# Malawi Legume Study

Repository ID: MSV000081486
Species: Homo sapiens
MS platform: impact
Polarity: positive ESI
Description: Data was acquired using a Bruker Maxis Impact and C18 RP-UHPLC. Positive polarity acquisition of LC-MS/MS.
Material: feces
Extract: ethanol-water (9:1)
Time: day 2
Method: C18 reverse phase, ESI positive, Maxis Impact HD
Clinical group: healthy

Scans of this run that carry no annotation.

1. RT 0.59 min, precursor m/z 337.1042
peak mz rel_int
1 115.122 5
2 121.065 9
3 136.933 5
4 146.061 5
5 163.042 5
6 165.107 5
7 165.973 6
8 180.058 7
9 182.088 5
10 199.023 6
11 202.015 6
12 216.062 9
13 240.092 7
14 241.017 6
15 243.129 5
16 262.149 7
17 293.984 5
18 311.954 5
19 330.953 7
20 332.154 6
21 335.184 11
22 337.103 100

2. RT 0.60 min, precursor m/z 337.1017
peak mz rel_int
1 120.081 6
2 162.086 6
3 181.086 6
4 184.135 6
5 203.027 6
6 208.077 6
7 208.967 7
8 213.252 8
9 219.066 5
10 227.143 7
11 229.946 6
12 240.974 6
13 242.993 6
14 262.155 8
15 263.053 6
16 265.047 6
17 276.945 7
18 278.042 6
19 309.145 7
20 311.189 6
21 335.237 6
22 337.105 100

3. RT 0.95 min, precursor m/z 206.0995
peak mz rel_int
1 118.064 9
2 130.064 4
3 132.080 7
4 143.071 8
5 144.080 18
6 145.081 3
7 146.059 37
8 147.061 3
9 159.093 9
10 170.062 4
11 188.070 100
12 189.072 8
13 206.096 2

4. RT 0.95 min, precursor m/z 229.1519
peak mz rel_int
1 86.100 40
2 116.071 100
3 118.088 8
4 138.022 12
5 153.134 8
6 181.008 8
7 181.903 8
8 185.162 7
9 186.959 5
10 196.144 9
11 204.966 6
12 205.001 9
13 210.109 7
14 215.124 10
15 219.015 8
16 229.156 46

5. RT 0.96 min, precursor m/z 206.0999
peak mz rel_int
1 115.056 2
2 117.057 3
3 118.066 12
4 132.078 8
5 142.066 4
6 143.068 3
7 144.080 12
8 146.059 29
9 147.061 5
10 159.093 6
11 160.091 3
12 170.059 5
13 188.069 100
14 189.072 11
15 190.072 2

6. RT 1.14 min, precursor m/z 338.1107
peak mz rel_int
1 132.029 31
2 144.991 41
3 145.103 48
4 152.986 30
5 172.034 56
6 191.019 33
7 194.116 37
8 195.015 35
9 225.115 65
10 226.853 46
11 228.839 61
12 250.926 100
13 264.900 33
14 287.182 35
15 315.886 33
16 321.203 35
17 327.658 52
18 331.214 74
19 336.118 35
20 336.223 31

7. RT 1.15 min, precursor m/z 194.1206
peak mz rel_int
1 74.932 61
2 91.056 46
3 105.036 48
4 116.003 32
5 117.995 39
6 135.046 100
7 153.946 36
8 154.941 34
9 157.072 41
10 170.962 55
11 189.024 36
12 190.961 55

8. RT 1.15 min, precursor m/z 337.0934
peak mz rel_int
1 116.066 34
2 130.066 50
3 141.069 59
4 156.063 41
5 165.994 38
6 179.152 40
7 196.098 34
8 197.000 34
9 205.039 41
10 210.899 34
11 217.109 34
12 226.036 43
13 265.951 50
14 268.906 40
15 279.057 69
16 302.113 41
17 312.180 43
18 314.928 40
19 326.064 45
20 326.905 66
21 335.173 72
22 335.232 100

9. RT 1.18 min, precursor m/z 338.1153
peak mz rel_int
1 121.068 36
2 130.038 53
3 153.069 74
4 172.940 36
5 196.940 55
6 205.089 34
7 231.022 49
8 237.012 57
9 273.914 74
10 286.134 79
11 290.157 64
12 291.029 55
13 293.066 49
14 294.997 47
15 295.155 36
16 295.248 34
17 308.897 83
18 314.202 43
19 316.892 83
20 331.206 100
21 332.224 79
22 336.175 43

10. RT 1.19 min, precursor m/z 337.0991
peak mz rel_int
1 105.032 3
2 124.038 4
3 130.070 5
4 138.065 3
5 142.064 3
6 190.019 4
7 197.026 3
8 200.026 3
9 209.048 3
10 243.090 3
11 271.120 3
12 293.127 3
13 297.957 4
14 309.210 3
15 310.910 3
16 317.072 3
17 317.118 3
18 320.719 3
19 328.982 3
20 331.210 6
21 335.184 5
22 337.103 100

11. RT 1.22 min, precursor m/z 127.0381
peak mz rel_int
1 82.071 13
2 84.961 100
3 85.967 11
4 86.958 6
5 102.972 43
6 108.044 6
7 109.027 7
8 110.063 8
9 112.959 7
10 113.962 5
11 120.981 21
12 121.979 5
13 123.993 10
14 127.038 89

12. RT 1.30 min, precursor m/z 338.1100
peak mz rel_int
1 81.072 15
2 178.958 15
3 192.025 15
4 214.990 17
5 216.106 15
6 239.988 15
7 246.917 20
8 250.992 15
9 265.012 15
10 283.073 35
11 283.130 17
12 291.854 20
13 292.888 15
14 316.961 20
15 316.991 23
16 319.021 23
17 319.182 16
18 329.134 20
19 329.385 18
20 331.213 57
21 332.134 16
22 338.112 100

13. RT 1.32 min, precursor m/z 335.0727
peak mz rel_int
1 85.090 37
2 98.976 41
3 147.039 52
4 149.014 44
5 149.053 54
6 200.971 48
7 201.055 63
8 207.021 59
9 210.900 67
10 221.128 37
11 235.134 43
12 241.080 44
13 271.067 43
14 274.049 76
15 282.093 41
16 288.092 39
17 289.936 56
18 305.193 43
19 308.902 39
20 313.206 41
21 323.056 44
22 331.217 100

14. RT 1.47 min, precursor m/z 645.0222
peak mz rel_int
1 173.004 65
2 258.942 68
3 295.188 65
4 324.371 68
5 346.999 73
6 402.907 65
7 409.042 59
8 413.914 70
9 438.526 57
10 443.933 62
11 457.980 68
12 458.163 57
13 482.693 70
14 492.087 59
15 492.972 86
16 519.001 62
17 526.958 62
18 533.620 100
19 545.450 59
20 589.180 59
21 615.030 81
22 635.230 57

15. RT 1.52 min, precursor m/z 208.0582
peak mz rel_int
1 84.960 6
2 116.049 9
3 119.004 3
4 125.985 6
5 134.059 3
6 144.041 4
7 148.038 3
8 149.091 5
9 161.067 4
10 162.022 11
11 162.055 100
12 163.057 10
13 165.036 6
14 167.009 6
15 175.067 6
16 184.962 9
17 190.052 11
18 191.064 4
19 197.008 6
20 203.055 4
21 205.037 5
22 208.056 12

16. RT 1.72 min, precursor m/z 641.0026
peak mz rel_int
1 193.002 68
2 233.999 77
3 243.048 59
4 248.976 50
5 266.143 57
6 295.196 52
7 311.950 52
8 342.013 64
9 357.942 93
10 370.939 50
11 403.937 50
12 450.493 64
13 482.109 66
14 492.940 100
15 542.010 55
16 547.298 57
17 555.916 68
18 566.879 59
19 596.073 91
20 597.451 66
21 602.028 50
22 632.713 68

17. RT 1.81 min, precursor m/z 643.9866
peak mz rel_int
1 134.999 41
2 156.073 54
3 204.071 39
4 268.871 41
5 293.982 53
6 317.059 56
7 318.090 64
8 337.061 37
9 343.052 37
10 353.411 42
11 356.811 39
12 379.940 47
13 396.880 54
14 417.032 44
15 476.446 47
16 481.064 37
17 490.996 39
18 544.903 100
19 599.074 41
20 602.015 68
21 621.783 41
22 641.502 41

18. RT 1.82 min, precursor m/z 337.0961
peak mz rel_int
1 102.044 61
2 129.082 43
3 140.100 55
4 146.078 50
5 152.975 57
6 156.978 50
7 169.016 48
8 179.035 59
9 194.080 57
10 196.848 45
11 206.888 100
12 221.937 64
13 242.944 50
14 265.149 82
15 268.944 59
16 277.905 43
17 285.274 45
18 289.035 98
19 306.188 52
20 315.834 68
21 317.046 55
22 324.060 68

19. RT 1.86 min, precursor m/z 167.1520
peak mz rel_int
1 84.961 100
2 102.971 19
3 122.094 6
4 125.093 5
5 125.987 22
6 138.994 3
7 140.069 7
8 142.962 5
9 143.999 39
10 145.003 5
11 150.129 4
12 162.008 11
13 165.010 5

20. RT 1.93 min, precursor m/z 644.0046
peak mz rel_int
1 82.947 54
2 191.964 78
3 211.983 62
4 262.140 68
5 334.967 56
6 357.897 50
7 375.319 56
8 380.004 74
9 389.356 52
10 452.249 82
11 461.954 58
12 497.561 76
13 532.873 94
14 569.266 58
15 584.111 58
16 588.167 62
17 593.159 50
18 602.019 100
19 607.441 64
20 640.757 56
21 641.491 68
22 641.528 62

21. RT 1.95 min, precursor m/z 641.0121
peak mz rel_int
1 199.019 87
2 229.068 53
3 283.195 62
4 287.949 58
5 307.969 58
6 309.142 78
7 325.152 62
8 327.882 69
9 334.813 58
10 374.111 78
11 375.111 100
12 400.494 64
13 405.353 80
14 410.335 73
15 447.679 60
16 467.934 58
17 484.724 56
18 498.670 60
19 548.885 56
20 602.037 56
21 622.019 67
22 641.009 82

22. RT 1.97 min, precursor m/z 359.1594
peak mz rel_int
1 84.085 6
2 118.086 7
3 129.101 5
4 149.007 6
5 164.083 8
6 166.145 5
7 184.924 5
8 197.130 7
9 204.083 7
10 242.138 5
11 254.163 7
12 264.970 6
13 266.174 9
14 277.095 8
15 295.148 5
16 310.050 11
17 317.165 6
18 326.967 6
19 328.990 7
20 329.876 5
21 351.658 7
22 359.160 100

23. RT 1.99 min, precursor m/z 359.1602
peak mz rel_int
1 86.107 5
2 98.985 5
3 116.070 6
4 127.037 7
5 149.103 6
6 154.089 6
7 187.077 7
8 240.020 6
9 245.930 5
10 257.012 5
11 268.137 6
12 282.940 5
13 313.117 5
14 313.182 10
15 313.684 8
16 321.993 7
17 328.205 6
18 337.046 5
19 338.123 5
20 340.289 5
21 357.156 9
22 359.159 100

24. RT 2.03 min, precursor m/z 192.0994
peak mz rel_int
1 92.052 5
2 123.116 6
3 128.068 6
4 131.018 5
5 132.043 6
6 134.059 6
7 135.046 20
8 149.015 5
9 166.000 4
10 170.969 4
11 185.113 6
12 189.059 5
13 192.100 100

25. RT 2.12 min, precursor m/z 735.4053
peak mz rel_int
1 169.097 36
2 171.116 10
3 188.050 16
4 266.148 28
5 274.139 33
6 341.987 9
7 365.223 11
8 366.228 9
9 371.191 90
10 372.200 15
11 407.069 11
12 424.922 11
13 444.430 18
14 452.444 9
15 544.744 11
16 577.990 10
17 598.813 9
18 631.982 19
19 675.550 10
20 686.230 11
21 718.961 11
22 735.410 100

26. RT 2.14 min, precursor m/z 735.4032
peak mz rel_int
1 126.073 7
2 169.095 12
3 171.121 7
4 200.109 8
5 274.138 18
6 294.180 9
7 337.226 10
8 356.205 6
9 365.215 12
10 371.189 52
11 372.193 24
12 379.756 7
13 399.070 6
14 453.205 6
15 536.892 7
16 589.194 6
17 623.032 9
18 641.649 8
19 644.010 9
20 660.405 6
21 665.364 9
22 735.403 100

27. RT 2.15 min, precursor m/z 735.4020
peak mz rel_int
1 169.100 12
2 195.058 7
3 198.121 7
4 198.936 6
5 214.035 7
6 266.149 12
7 274.137 19
8 275.112 8
9 275.963 6
10 337.226 8
11 365.207 14
12 371.190 100
13 372.198 15
14 407.960 8
15 472.295 8
16 477.357 8
17 594.901 8
18 624.113 7
19 664.365 10
20 664.574 7
21 668.167 9
22 735.406 100

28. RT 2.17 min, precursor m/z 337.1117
peak mz rel_int
1 99.989 71
2 149.008 48
3 159.025 62
4 178.063 60
5 199.068 58
6 206.989 50
7 215.070 44
8 224.040 50
9 240.002 46
10 240.916 52
11 245.064 46
12 248.955 48
13 253.130 100
14 265.129 67
15 285.275 60
16 291.162 44
17 294.049 46
18 298.707 62
19 304.177 48
20 327.670 52
21 329.063 46
22 330.154 65

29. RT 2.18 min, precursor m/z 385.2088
peak mz rel_int
1 111.055 6
2 124.076 12
3 156.009 7
4 162.090 10
5 169.093 5
6 180.099 27
7 205.042 6
8 216.130 5
9 261.147 7
10 262.141 70
11 263.143 17
12 289.104 6
13 308.019 6
14 312.664 6
15 330.886 6
16 339.227 6
17 345.004 5
18 354.828 5
19 358.669 6
20 371.195 5
21 383.190 8
22 385.211 100

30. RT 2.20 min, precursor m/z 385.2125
peak mz rel_int
1 86.100 18
2 124.076 84
3 125.085 9
4 180.100 50
5 184.108 13
6 190.119 9
7 210.071 9
8 212.100 10
9 226.125 10
10 242.121 9
11 244.128 11
12 260.129 27
13 262.141 99
14 263.155 21
15 266.069 11
16 288.125 9
17 293.010 14
18 315.009 13
19 341.176 12
20 344.993 11
21 363.005 11
22 385.208 100

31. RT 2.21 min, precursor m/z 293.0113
peak mz rel_int
1 98.976 4
2 123.061 5
3 134.054 5
4 150.057 6
5 150.110 7
6 151.033 8
7 152.110 5
8 156.005 5
9 158.099 6
10 169.099 7
11 172.073 5
12 175.097 5
13 197.063 7
14 207.141 8
15 209.043 5
16 224.816 8
17 247.029 12
18 250.008 5
19 265.058 6
20 278.055 8
21 291.162 15
22 293.011 100

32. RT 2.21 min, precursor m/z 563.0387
peak mz rel_int
1 112.146 3
2 158.116 3
3 173.926 3
4 249.991 3
5 259.077 3
6 271.029 6
7 292.958 3
8 293.013 100
9 294.015 16
10 295.012 17
11 295.115 3
12 295.998 3
13 311.027 6
14 312.922 3
15 316.019 3
16 363.005 3
17 380.927 3
18 403.698 3
19 459.900 3
20 465.004 3
21 514.249 3
22 541.237 4

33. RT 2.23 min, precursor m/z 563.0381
peak mz rel_int
1 87.980 2
2 156.012 3
3 204.086 2
4 213.990 4
5 214.140 2
6 271.024 3
7 272.006 2
8 293.011 100
9 294.017 18
10 295.014 11
11 296.014 2
12 308.978 2
13 311.019 7
14 326.985 4
15 371.211 3
16 421.124 2
17 465.066 2
18 478.998 2
19 530.008 2
20 551.778 3

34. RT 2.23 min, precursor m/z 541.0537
peak mz rel_int
1 92.056 11
2 147.056 5
3 156.010 46
4 169.066 6
5 209.130 5
6 270.985 6
7 271.028 100
8 272.032 8
9 273.026 8
10 276.043 5
11 305.045 8
12 310.174 7
13 321.801 6
14 340.964 5
15 366.891 6
16 369.112 5
17 391.024 5
18 407.112 6
19 424.167 6
20 455.175 6
21 455.519 5
22 517.261 8

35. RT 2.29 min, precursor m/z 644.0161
peak mz rel_int
1 168.068 8
2 213.124 8
3 228.092 10
4 267.933 9
5 307.999 9
6 345.789 8
7 382.980 8
8 388.394 9
9 397.235 8
10 434.987 8
11 437.806 9
12 464.758 9
13 486.048 10
14 501.221 9
15 535.957 8
16 553.969 8
17 581.254 10
18 602.024 12
19 615.481 8
20 640.970 8
21 641.049 10
22 644.011 100

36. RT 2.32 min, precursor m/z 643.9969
peak mz rel_int
1 225.030 55
2 254.069 50
3 268.035 55
4 280.945 45
5 281.996 66
6 300.109 100
7 305.185 61
8 352.197 61
9 359.236 54
10 376.006 46
11 414.914 54
12 418.174 50
13 418.893 48
14 429.915 45
15 457.082 50
16 461.995 63
17 468.660 54
18 501.153 48
19 512.167 52
20 526.667 54
21 528.247 57
22 641.010 71

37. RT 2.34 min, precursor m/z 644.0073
peak mz rel_int
1 302.085 10
2 336.068 8
3 367.939 8
4 370.043 7
5 376.979 7
6 399.771 8
7 407.901 8
8 433.457 7
9 504.778 11
10 512.701 8
11 513.662 9
12 525.992 8
13 526.264 8
14 530.969 9
15 540.970 7
16 564.934 7
17 570.658 13
18 621.989 8
19 622.035 7
20 624.147 7
21 641.006 12
22 644.009 100

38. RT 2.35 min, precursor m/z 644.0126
peak mz rel_int
1 144.069 6
2 171.111 6
3 248.972 6
4 249.263 6
5 307.154 5
6 343.103 6
7 345.113 6
8 367.923 7
9 382.199 5
10 402.663 5
11 424.007 6
12 440.090 5
13 447.185 6
14 453.978 6
15 469.103 6
16 509.220 7
17 520.045 5
18 543.008 5
19 545.233 6
20 583.014 11
21 640.999 13
22 644.012 100

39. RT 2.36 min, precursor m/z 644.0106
peak mz rel_int
1 159.022 9
2 177.062 10
3 185.053 9
4 228.817 10
5 277.065 10
6 304.880 12
7 332.073 9
8 335.652 9
9 369.060 12
10 455.774 12
11 489.058 10
12 505.958 9
13 516.655 10
14 523.017 12
15 546.316 9
16 552.973 12
17 602.023 23
18 622.022 13
19 625.013 12
20 641.008 18
21 641.478 10
22 644.006 100

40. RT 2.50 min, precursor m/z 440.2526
peak mz rel_int
1 92.046 10
2 103.979 8
3 147.042 22
4 177.058 9
5 191.027 8
6 206.115 24
7 232.010 8
8 272.052 7
9 280.068 8
10 294.073 11
11 294.213 35
12 295.211 8
13 321.913 8
14 322.155 11
15 346.221 8
16 373.243 10
17 404.859 12
18 412.390 10
19 419.078 10
20 419.516 8
21 420.713 8
22 440.248 100

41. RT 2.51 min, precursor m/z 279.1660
peak mz rel_int
1 84.962 9
2 86.099 21
3 120.081 100
4 121.086 21
5 144.082 7
6 160.052 6
7 167.101 8
8 191.068 9
9 214.065 7
10 214.140 6
11 222.064 7
12 225.091 11
13 228.790 9
14 236.099 12
15 236.921 8
16 239.127 8
17 242.157 8
18 243.052 8
19 254.996 7
20 272.997 7
21 275.150 7
22 279.167 16

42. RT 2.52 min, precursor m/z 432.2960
peak mz rel_int
1 84.084 9
2 141.074 7
3 144.073 7
4 145.026 6
5 171.080 11
6 172.953 9
7 206.111 7
8 225.164 7
9 228.965 7
10 275.102 7
11 303.026 9
12 313.102 7
13 331.221 12
14 354.088 7
15 356.181 8
16 374.877 7
17 407.735 7
18 408.945 7
19 411.075 7
20 411.704 8
21 429.726 12
22 432.294 100

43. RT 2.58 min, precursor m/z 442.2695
peak mz rel_int
1 86.097 13
2 204.099 8
3 204.162 6
4 205.106 8
5 206.117 50
6 207.115 12
7 218.101 7
8 223.134 7
9 276.204 14
10 278.199 9
11 282.154 8
12 293.201 7
13 294.213 26
14 295.223 10
15 302.915 7
16 326.200 7
17 351.923 7
18 407.705 7
19 412.197 7
20 416.857 8
21 440.250 74
22 442.264 100

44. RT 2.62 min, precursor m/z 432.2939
peak mz rel_int
1 85.015 9
2 112.985 6
3 119.089 6
4 135.116 6
5 147.116 6
6 149.039 6
7 150.976 6
8 188.003 6
9 209.151 7
10 229.092 6
11 231.174 6
12 232.920 6
13 330.191 8
14 359.127 7
15 380.091 6
16 385.215 6
17 387.029 8
18 387.242 7
19 427.877 7
20 430.234 9
21 430.278 17
22 432.300 100

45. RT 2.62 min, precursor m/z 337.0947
peak mz rel_int
1 107.087 39
2 112.925 44
3 139.022 33
4 155.006 45
5 168.866 55
6 172.109 73
7 177.118 44
8 186.976 52
9 224.162 36
10 239.014 37
11 255.079 37
12 257.774 37
13 257.991 63
14 268.154 44
15 285.226 66
16 294.962 41
17 297.145 52
18 317.970 37
19 320.209 36
20 321.169 41
21 328.172 50
22 335.169 100

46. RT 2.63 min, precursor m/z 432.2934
peak mz rel_int
1 85.030 4
2 124.049 4
3 140.066 5
4 154.947 5
5 189.162 5
6 208.113 4
7 227.175 4
8 235.170 5
9 243.056 3
10 282.933 4
11 283.134 4
12 313.939 4
13 318.010 3
14 323.168 5
15 327.662 4
16 358.179 7
17 360.078 5
18 368.432 4
19 374.381 4
20 427.012 5
21 430.280 11
22 432.294 100

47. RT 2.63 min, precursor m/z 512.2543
peak mz rel_int
1 191.031 6
2 193.159 10
3 245.080 5
4 256.061 7
5 260.993 6
6 319.017 8
7 361.429 5
8 375.962 6
9 377.219 6
10 382.196 6
11 414.279 8
12 416.286 7
13 423.359 6
14 432.192 8
15 432.292 100
16 433.293 26
17 444.099 6
18 446.289 6
19 462.922 6
20 471.515 7
21 504.737 6
22 509.400 6

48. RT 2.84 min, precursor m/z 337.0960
peak mz rel_int
1 114.052 76
2 134.058 66
3 145.030 88
4 147.117 56
5 168.138 85
6 171.110 100
7 206.027 78
8 228.009 68
9 229.036 78
10 229.112 66
11 256.959 68
12 258.927 73
13 269.919 63
14 274.955 59
15 288.985 59
16 300.138 59
17 303.060 59
18 308.887 83
19 311.829 68
20 325.185 61
21 327.730 90
22 331.213 68

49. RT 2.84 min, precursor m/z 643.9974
peak mz rel_int
1 242.152 41
2 367.162 53
3 371.969 55
4 373.928 53
5 375.118 45
6 430.454 45
7 446.897 42
8 461.428 42
9 473.935 41
10 474.905 52
11 483.978 41
12 492.130 50
13 501.438 69
14 511.206 58
15 530.349 44
16 532.142 53
17 558.037 47
18 570.146 64
19 573.926 47
20 583.986 48
21 622.027 58
22 641.494 100

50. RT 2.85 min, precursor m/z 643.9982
peak mz rel_int
1 136.089 60
2 201.091 58
3 251.131 62
4 254.063 83
5 307.146 60
6 365.143 69
7 381.429 69
8 396.145 71
9 416.813 58
10 417.180 65
11 418.033 60
12 426.651 62
13 466.037 58
14 477.969 65
15 489.285 60
16 505.121 60
17 517.075 77
18 544.983 88
19 555.101 79
20 577.193 60
21 618.510 92
22 641.504 100

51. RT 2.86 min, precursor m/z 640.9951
peak mz rel_int
1 167.107 71
2 235.188 64
3 279.136 56
4 290.951 89
5 302.078 69
6 306.068 62
7 330.846 60
8 350.897 62
9 441.777 58
10 464.279 73
11 490.889 82
12 496.062 62
13 522.076 62
14 523.470 58
15 541.998 62
16 553.113 60
17 554.305 56
18 558.161 93
19 568.213 100
20 602.016 60
21 614.963 60
22 641.002 93

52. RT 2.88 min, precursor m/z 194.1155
peak mz rel_int
1 124.973 14
2 135.046 36
3 137.010 6
4 170.969 8
5 194.113 100

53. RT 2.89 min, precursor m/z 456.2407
peak mz rel_int
1 105.068 24
2 124.111 41
3 145.027 21
4 154.122 21
5 180.139 20
6 203.156 90
7 216.149 29
8 240.232 21
9 249.196 100
10 250.194 24
11 257.926 20
12 278.164 21
13 314.100 27
14 319.044 21
15 332.095 96
16 332.173 21
17 360.250 21
18 372.096 24
19 376.428 24
20 408.011 21
21 416.022 21
22 454.200 22

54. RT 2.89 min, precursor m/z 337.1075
peak mz rel_int
1 75.048 8
2 112.090 6
3 151.006 8
4 158.123 8
5 159.020 6
6 177.006 7
7 181.119 8
8 189.006 7
9 199.054 6
10 201.957 7
11 224.912 5
12 232.127 7
13 242.969 7
14 250.138 5
15 256.161 6
16 269.042 8
17 291.196 7
18 292.142 8
19 294.901 8
20 315.941 6
21 319.059 6
22 337.104 100

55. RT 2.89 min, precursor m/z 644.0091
peak mz rel_int
1 110.070 10
2 116.068 10
3 166.095 12
4 260.086 12
5 284.973 11
6 290.117 10
7 310.961 9
8 346.153 10
9 352.162 9
10 418.778 10
11 432.141 9
12 435.815 10
13 464.967 10
14 503.150 11
15 504.487 10
16 512.550 9
17 516.873 9
18 589.820 10
19 591.084 12
20 622.080 10
21 641.003 14
22 644.014 100

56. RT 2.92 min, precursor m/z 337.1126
peak mz rel_int
1 98.089 41
2 106.060 48
3 124.075 48
4 137.044 41
5 144.075 59
6 147.039 40
7 176.941 100
8 206.957 53
9 212.106 55
10 215.054 47
11 236.074 47
12 239.109 50
13 243.922 41
14 253.166 50
15 262.986 45
16 277.137 59
17 285.197 48
18 288.248 52
19 289.343 55
20 296.207 67
21 310.989 43
22 311.103 57

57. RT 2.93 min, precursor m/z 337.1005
peak mz rel_int
1 156.995 6
2 164.122 7
3 166.088 7
4 194.942 6
5 242.095 5
6 244.744 7
7 256.137 5
8 285.940 6
9 297.031 6
10 298.024 5
11 301.114 6
12 305.129 5
13 305.235 6
14 306.879 7
15 311.095 7
16 315.031 6
17 315.173 6
18 321.082 5
19 331.171 6
20 331.207 9
21 331.919 5
22 337.104 100

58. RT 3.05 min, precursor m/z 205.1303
peak mz rel_int
1 113.038 12
2 149.002 7
3 163.005 7
4 175.001 6
5 176.007 6
6 176.087 8
7 178.124 39
8 183.130 7
9 192.090 8
10 201.022 7
11 205.127 100

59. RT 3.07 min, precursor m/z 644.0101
peak mz rel_int
1 97.028 7
2 157.075 7
3 199.092 6
4 201.132 7
5 215.144 10
6 230.118 6
7 306.190 10
8 351.213 11
9 360.001 10
10 392.318 8
11 395.883 7
12 398.193 7
13 425.238 7
14 486.232 7
15 524.082 8
16 562.996 11
17 563.054 7
18 595.069 8
19 622.029 7
20 636.341 7
21 641.011 22
22 644.010 100

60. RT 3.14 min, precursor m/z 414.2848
peak mz rel_int
1 87.047 10
2 93.070 8
3 99.986 9
4 154.935 9
5 155.096 7
6 189.167 8
7 198.089 9
8 209.128 8
9 215.141 9
10 254.163 8
11 263.082 8
12 301.150 15
13 307.078 9
14 310.905 12
15 349.206 10
16 351.708 8
17 368.356 8
18 372.912 8
19 396.271 8
20 411.420 7
21 412.279 16
22 414.280 100

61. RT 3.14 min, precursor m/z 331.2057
peak mz rel_int
1 81.075 11
2 88.022 11
3 104.074 7
4 145.098 18
5 148.075 9
6 151.086 9
7 177.040 8
8 198.977 9
9 200.913 10
10 207.055 10
11 212.909 9
12 263.043 10
13 263.067 8
14 265.059 8
15 270.126 12
16 283.886 7
17 284.076 11
18 310.142 8
19 319.037 7
20 320.040 10
21 329.181 12
22 331.207 100

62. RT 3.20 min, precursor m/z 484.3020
peak mz rel_int
1 188.121 9
2 194.986 8
3 196.066 9
4 197.008 9
5 210.075 9
6 234.204 10
7 277.123 9
8 318.950 9
9 324.852 9
10 337.227 8
11 398.201 10
12 398.463 9
13 411.128 8
14 419.009 9
15 425.052 13
16 428.121 9
17 430.272 8
18 438.292 9
19 450.243 9
20 463.232 8
21 482.258 20
22 484.302 100

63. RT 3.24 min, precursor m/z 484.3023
peak mz rel_int
1 95.075 8
2 105.037 8
3 106.107 9
4 156.076 11
5 231.097 9
6 263.103 7
7 300.263 8
8 312.710 7
9 318.117 14
10 347.007 10
11 347.083 9
12 349.135 12
13 368.158 9
14 374.079 9
15 408.831 8
16 413.824 9
17 438.302 7
18 439.297 13
19 451.283 8
20 463.318 9
21 466.294 11
22 484.301 100
